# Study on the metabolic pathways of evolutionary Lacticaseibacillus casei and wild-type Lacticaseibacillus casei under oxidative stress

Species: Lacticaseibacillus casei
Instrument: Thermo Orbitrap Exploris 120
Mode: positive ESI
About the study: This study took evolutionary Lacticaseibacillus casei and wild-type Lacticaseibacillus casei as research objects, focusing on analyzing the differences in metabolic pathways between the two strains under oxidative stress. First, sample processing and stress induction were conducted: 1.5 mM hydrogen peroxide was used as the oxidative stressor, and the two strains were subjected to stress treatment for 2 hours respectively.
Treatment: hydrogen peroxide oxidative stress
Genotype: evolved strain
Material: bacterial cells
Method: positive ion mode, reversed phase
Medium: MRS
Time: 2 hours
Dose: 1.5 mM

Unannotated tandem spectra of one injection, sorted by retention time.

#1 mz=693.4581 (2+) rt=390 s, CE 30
155.070 87
177.112 270
282.279 622
283.283 298
287.149 87
307.263 999
308.266 132
309.277 269
353.266 584
363.287 90
601.517 98
875.992 85
898.002 112

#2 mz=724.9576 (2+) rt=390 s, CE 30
306.279 173
307.263 647
309.278 160
393.208 134
437.237 153
481.259 171
495.267 202
496.268 381
525.288 124
551.327 275
552.332 842
552.535 195
553.331 127
608.396 532
609.401 124
664.456 132
1125.624 999
1126.623 468
1169.647 659
1170.650 255
1431.881 294
1432.866 173

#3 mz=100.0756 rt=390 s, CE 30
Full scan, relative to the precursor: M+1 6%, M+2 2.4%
59.060 36
100.076 999

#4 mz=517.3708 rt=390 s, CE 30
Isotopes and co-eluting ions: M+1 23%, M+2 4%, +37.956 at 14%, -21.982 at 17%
517.169 6
517.371 999
517.524 6
517.576 7

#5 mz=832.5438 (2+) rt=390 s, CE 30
155.070 63
175.097 73
177.112 235
184.073 830
221.084 187
239.095 76
264.269 126
281.051 127
282.279 343
299.062 139
300.290 179
307.263 744
308.267 102
309.279 173
321.280 115
355.070 505
356.072 70
370.367 68
415.036 86
634.612 171
651.648 282
652.625 999

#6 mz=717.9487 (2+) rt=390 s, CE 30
177.112 104
184.073 338
195.003 233
282.279 514
283.284 190
306.279 810
307.279 701
308.296 811
309.278 488
310.282 98
313.273 235
314.278 129
437.235 95
481.262 85
577.520 159
1111.609 999
1112.609 408
1155.637 629
1156.638 196
1241.757 85
1388.850 80
1417.864 120

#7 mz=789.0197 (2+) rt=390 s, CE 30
177.112 63
184.073 999
185.077 63
307.263 200
308.266 34

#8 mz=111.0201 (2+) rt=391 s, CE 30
69.994 62
78.999 389
83.997 140
88.004 248
90.507 999
91.009 66
91.505 77
98.000 34
99.512 576
100.014 32
100.510 58
111.020 686
115.964 100
131.533 61
133.975 57
138.980 73

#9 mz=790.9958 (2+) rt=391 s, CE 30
177.113 120
184.073 999
185.076 206
261.132 125
283.264 112
305.157 120
307.263 650
308.267 113
309.277 156
321.279 103
349.184 119
393.209 152
437.235 170
481.264 222
525.288 154
605.546 160
1243.703 136
1257.703 882
1258.694 399
1301.728 520
1302.729 233
1563.954 157

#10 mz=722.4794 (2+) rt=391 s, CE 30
155.071 117
175.096 73
177.112 265
184.073 477
185.076 81
195.122 78
199.096 96
239.148 77
243.122 69
287.148 80
307.263 999
308.263 191
309.278 257
310.282 79
321.280 71
495.266 296
551.328 419
607.391 349
919.506 92
920.016 88
941.527 83
942.029 81

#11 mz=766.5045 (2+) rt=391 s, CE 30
155.070 110
175.097 54
177.112 340
184.073 77
195.122 89
199.096 81
239.149 76
243.122 74
245.226 51
263.235 52
264.267 92
287.149 54
307.263 999
308.264 165
309.278 288
310.281 69
321.278 105
327.201 55
459.252 51
577.520 98
665.320 121
666.317 53

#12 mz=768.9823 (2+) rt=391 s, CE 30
177.112 138
184.073 165
195.003 100
261.131 92
283.264 112
305.159 111
307.263 634
308.266 115
309.278 215
321.281 95
349.184 136
393.208 115
437.236 159
481.262 167
525.285 120
1199.664 138
1213.676 999
1214.674 429
1257.704 507
1258.710 225
1519.934 168
1520.946 123

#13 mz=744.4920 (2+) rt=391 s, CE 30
155.070 54
175.096 42
177.112 154
184.073 999
195.123 36
243.123 33
245.226 32
263.237 35
283.176 31
306.279 104
307.262 493
308.262 42
308.294 95
309.274 90
321.279 40
603.533 85

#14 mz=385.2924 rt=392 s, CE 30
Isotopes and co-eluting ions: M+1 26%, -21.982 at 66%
57.070 6
81.070 8
95.085 7
109.101 6
184.073 7
385.292 999

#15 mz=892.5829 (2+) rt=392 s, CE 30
155.070 45
175.097 39
177.112 163
226.933 31
230.140 74
283.175 30
305.245 50
307.263 61
309.279 999
310.282 135

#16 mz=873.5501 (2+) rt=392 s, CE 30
309.279 318
310.278 57
393.209 33
437.236 54
481.261 60
525.291 65
569.312 55
575.502 31
599.505 25
613.337 34
692.651 61
693.657 58
873.558 999
1419.801 112
1420.802 80
1463.880 57
1464.864 35
1507.938 37
1508.951 33
1551.943 33
1552.968 34
1595.985 27

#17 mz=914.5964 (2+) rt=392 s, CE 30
155.070 39
177.112 154
307.261 37
309.279 999
310.282 176
311.292 37

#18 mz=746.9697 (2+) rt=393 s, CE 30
177.112 33
184.073 999
185.076 45
283.263 40
299.258 112
307.263 149
309.279 63
349.185 35
393.209 34
437.234 34
481.259 45
605.551 101
606.549 38
1155.631 34
1169.648 220
1170.647 96
1213.675 161
1214.674 70
1475.923 53
1476.922 34

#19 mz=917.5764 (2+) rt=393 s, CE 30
177.112 29
309.279 421
310.282 85
349.183 35
393.208 52
437.235 43
481.262 64
525.287 76
569.315 66
613.330 56
657.348 27
917.581 999
1463.877 26
1507.858 162
1508.861 115
1509.875 43
1551.932 50
1552.938 51
1595.989 43
1596.975 33
1640.020 38
1641.036 30

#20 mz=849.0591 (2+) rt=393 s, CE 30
155.070 41
175.096 42
177.112 156
184.074 52
186.058 83
305.247 34
307.263 37
309.279 999
310.281 188
667.637 51
668.646 161

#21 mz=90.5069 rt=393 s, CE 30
44.049 999
45.053 33

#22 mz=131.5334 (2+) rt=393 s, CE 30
69.994 33
78.999 114
86.096 374
88.004 100
90.507 758
91.009 52
91.505 82
99.512 544
100.014 36
100.510 69
111.020 999
111.522 80
112.018 108
131.533 131
138.980 34

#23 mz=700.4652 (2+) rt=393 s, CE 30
155.070 90
161.132 69
177.112 317
195.123 88
239.149 84
243.124 75
264.268 123
282.279 388
283.175 71
283.282 74
300.289 84
307.262 999
308.262 94
308.295 137
309.279 292
311.292 77
321.278 91
419.223 84
663.648 96
664.627 85
681.660 195
682.643 217

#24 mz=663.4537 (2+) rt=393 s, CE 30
311.294 64
312.297 30
439.203 82
440.206 175
441.209 81
495.266 284
496.269 999
497.272 744
551.328 91
552.331 554
553.334 666
608.395 125
609.397 246
665.454 31

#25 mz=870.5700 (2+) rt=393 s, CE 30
155.070 34
177.112 149
283.175 32
305.246 43
306.250 43
307.261 41
309.279 999
310.282 127
323.295 35
327.203 31

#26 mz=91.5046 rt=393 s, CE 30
41.873 679
44.050 999
45.053 944

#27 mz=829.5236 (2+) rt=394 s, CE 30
166.098 25
184.073 31
305.157 24
309.279 277
310.282 66
349.183 32
393.209 36
437.236 39
481.264 57
525.289 56
569.313 50
829.532 999
1331.750 133
1332.749 88
1333.750 29
1375.811 52
1376.805 35
1419.879 41
1420.887 26
1463.903 37
1464.897 25
1507.929 24

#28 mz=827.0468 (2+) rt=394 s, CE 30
155.070 46
165.113 91
175.096 34
177.112 149
184.073 90
199.096 31
239.149 43
262.253 110
264.270 32
283.177 32
287.147 31
305.247 40
307.260 50
309.279 999
310.282 206
323.295 40
327.202 36
566.550 41
1608.016 32

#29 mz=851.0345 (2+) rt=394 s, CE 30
177.113 64
184.073 146
305.158 69
309.279 999
310.282 170
349.183 87
393.211 105
437.236 149
481.262 175
525.288 173
569.312 153
613.331 80
1331.807 63
1375.778 471
1376.769 257
1419.837 172
1420.845 115
1463.911 127
1464.902 89
1507.933 145
1508.928 69
1551.952 87

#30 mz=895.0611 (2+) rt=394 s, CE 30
177.112 77
309.279 999
310.282 163
349.183 72
393.208 84
437.235 97
481.262 134
525.288 173
569.314 194
613.339 99
1005.539 65
1243.685 51
1419.864 64
1463.830 413
1464.827 226
1507.899 149
1508.900 94
1551.960 116
1552.962 67
1595.985 107
1596.969 64
1639.995 81

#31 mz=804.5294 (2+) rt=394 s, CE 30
155.070 49
175.096 33
177.112 168
184.073 117
195.122 40
239.149 42
243.122 39
283.176 33
305.248 35
307.264 51
309.279 999
310.282 139
623.616 47
1563.957 34

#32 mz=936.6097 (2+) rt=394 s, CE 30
155.070 39
177.112 131
309.279 999
310.282 181
936.618 77

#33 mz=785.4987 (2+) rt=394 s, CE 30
184.073 188
264.269 21
305.158 20
309.279 249
310.282 48
339.290 31
349.184 25
393.210 28
437.235 41
481.264 57
525.289 42
569.314 28
785.507 999
1243.695 113
1244.693 81
1245.696 20
1287.752 42
1288.760 38
1331.821 34
1375.859 30
1376.848 25
1419.896 24

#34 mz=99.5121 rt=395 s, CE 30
58.029 731
64.090 323
69.033 999
82.065 476
83.086 534

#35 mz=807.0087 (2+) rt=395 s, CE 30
184.073 172
305.157 85
309.279 999
310.282 193
335.292 87
349.183 99
393.209 120
437.236 172
481.262 209
525.288 186
569.308 94
1199.684 67
1243.760 76
1287.719 565
1288.721 299
1331.776 222
1332.788 107
1375.859 150
1376.863 87
1419.891 159
1420.878 98
1463.904 90

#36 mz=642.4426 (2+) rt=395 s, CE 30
155.070 40
177.112 80
282.278 48
309.279 91
311.294 999
312.298 148
624.594 71
627.423 48

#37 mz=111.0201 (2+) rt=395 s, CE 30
69.994 58
78.999 445
79.997 39
83.997 128
88.004 247
90.507 999
91.009 62
91.505 107
98.000 38
99.512 534
100.013 35
100.510 45
111.020 731
115.964 115
131.533 89
133.975 60
138.980 94

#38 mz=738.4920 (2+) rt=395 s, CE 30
155.069 51
177.112 157
195.121 41
239.148 42
243.120 45
283.174 42
287.147 42
305.244 67
306.247 65
307.261 133
308.262 49
309.279 999
310.283 155
313.269 65
337.306 57
426.233 40
433.233 526
457.229 110
551.318 49
566.540 58
1169.620 48
1431.852 42

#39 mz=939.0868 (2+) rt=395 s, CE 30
177.112 52
309.279 999
310.283 188
335.295 52
349.183 51
393.209 80
437.235 89
481.264 118
525.287 121
569.311 126
613.330 74
1507.912 59
1551.880 399
1552.895 228
1595.945 146
1596.954 78
1640.010 96
1641.020 69
1684.044 77
1685.022 55
1728.080 68
1729.050 50

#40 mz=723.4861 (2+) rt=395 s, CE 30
155.071 40
177.112 82
184.074 41
226.939 41
307.262 201
308.263 73
309.279 182
313.272 74
321.279 45
322.283 34
367.282 30
495.266 567
496.270 59
551.328 999
552.331 116
607.391 770
607.497 31
608.395 99
663.454 202
705.581 55
1073.649 33

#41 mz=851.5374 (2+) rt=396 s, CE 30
184.073 113
305.157 79
309.279 999
310.282 187
349.183 80
393.210 94
437.236 124
481.264 172
525.289 181
569.314 125
613.327 61
1375.775 452
1376.774 297
1377.775 92
1419.839 179
1420.835 130
1463.908 104
1464.905 85
1507.935 114
1508.937 90
1551.957 86
1552.963 68

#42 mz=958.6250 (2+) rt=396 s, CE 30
177.112 135
309.279 999
310.282 187
311.292 38
875.528 44

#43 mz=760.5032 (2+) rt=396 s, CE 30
177.112 97
184.073 999
309.279 606
310.282 81
313.274 125
314.277 51

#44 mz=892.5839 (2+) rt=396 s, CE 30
177.112 121
309.279 999
310.282 131
892.597 93

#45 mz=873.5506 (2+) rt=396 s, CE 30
309.279 699
310.280 136
349.183 66
393.209 55
437.237 75
481.262 104
525.288 112
569.311 91
613.323 48
692.653 58
693.659 53
873.559 999
1419.801 306
1420.800 218
1421.792 68
1463.858 110
1464.851 84
1507.931 65
1508.939 59
1551.961 62
1552.955 55
1595.989 54

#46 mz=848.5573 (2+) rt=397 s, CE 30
155.070 34
175.097 32
177.112 141
184.074 36
239.148 34
283.174 35
309.279 999
310.282 341
311.284 39
668.649 37

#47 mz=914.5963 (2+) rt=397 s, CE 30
175.096 31
177.112 106
309.279 999
310.282 131
832.507 35

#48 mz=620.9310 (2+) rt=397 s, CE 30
133.086 231
155.070 50
177.112 64
264.268 34
311.295 999
312.298 204
602.431 43
919.556 42

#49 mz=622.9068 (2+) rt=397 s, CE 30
133.086 119
264.268 133
309.279 182
311.295 999
312.297 156
653.331 38
697.355 40
741.390 55
785.417 67
917.492 710
918.495 259
919.613 39
961.517 110
962.524 38
963.628 68
964.621 33
1007.646 94
1008.638 41
1051.675 92
1052.684 47
1095.703 58
1096.710 40

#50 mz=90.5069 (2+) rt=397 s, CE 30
44.049 999

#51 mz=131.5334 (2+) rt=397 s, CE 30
78.999 101
86.096 336
88.004 109
90.507 736
91.009 39
91.505 97
99.512 534
100.510 65
111.020 999
111.522 89
112.018 120
115.964 31
131.533 132
138.980 34

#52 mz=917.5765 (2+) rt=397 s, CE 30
309.279 666
310.283 133
349.184 37
393.209 50
437.236 62
481.262 73
525.288 86
569.312 71
613.327 53
701.492 37
917.584 999
1419.833 38
1463.886 38
1507.852 281
1508.854 176
1509.854 57
1551.915 92
1552.915 87
1595.976 49
1596.979 44
1640.028 43
1641.025 37

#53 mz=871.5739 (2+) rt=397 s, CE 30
155.071 34
177.112 133
309.279 999
310.282 332
311.287 51

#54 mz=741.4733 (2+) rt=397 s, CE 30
261.130 83
305.157 80
306.279 181
308.295 70
309.279 999
310.282 226
349.183 89
393.209 107
437.235 176
481.264 175
525.287 123
1155.636 578
1156.640 293
1157.637 108
1199.674 283
1200.681 180
1243.774 107
1244.780 82
1287.810 166
1288.803 93
1331.829 105
1332.837 75

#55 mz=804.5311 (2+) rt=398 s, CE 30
155.070 40
177.112 130
184.073 50
239.149 32
283.176 35
309.279 999
310.282 122

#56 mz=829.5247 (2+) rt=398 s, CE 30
261.132 51
305.157 74
309.279 985
310.282 157
349.183 83
393.210 89
437.236 90
481.263 142
525.291 162
569.316 95
829.535 999
1331.744 448
1332.748 301
1333.755 84
1375.798 183
1376.791 119
1419.882 97
1420.876 73
1463.903 87
1464.900 69
1507.937 84
1508.940 58

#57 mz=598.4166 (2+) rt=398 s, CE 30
133.086 260
155.070 46
177.112 71
309.278 58
311.294 999
312.298 157

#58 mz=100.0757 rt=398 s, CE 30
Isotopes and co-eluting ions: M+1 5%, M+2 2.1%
59.060 36
100.076 999

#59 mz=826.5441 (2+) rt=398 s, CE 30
155.070 33
177.112 120
184.073 64
239.149 33
262.252 47
309.279 999
310.282 129

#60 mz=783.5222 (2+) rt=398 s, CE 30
155.070 45
177.112 139
184.074 80
239.148 36
264.268 43
287.149 37
309.279 999
310.282 441
311.287 62

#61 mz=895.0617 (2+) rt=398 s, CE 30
177.112 52
309.279 999
310.282 178
349.183 54
393.209 75
437.236 96
481.262 109
525.288 122
569.311 104
613.341 56
1331.749 49
1375.795 50
1419.856 49
1463.825 493
1464.823 273
1507.882 172
1508.880 95
1551.961 92
1552.962 56
1595.988 93
1596.979 55
1640.018 64

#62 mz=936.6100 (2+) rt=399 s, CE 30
155.070 34
177.112 121
309.279 999
310.282 130
854.516 78
855.014 34

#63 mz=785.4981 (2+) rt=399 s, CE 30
184.073 256
261.131 65
305.157 69
309.279 999
310.282 202
349.184 82
393.209 98
437.235 140
481.266 160
525.292 120
569.307 68
1243.690 529
1244.692 319
1245.690 80
1287.728 234
1288.733 165
1331.828 106
1332.832 73
1375.848 94
1376.853 80
1419.879 76
1420.879 67
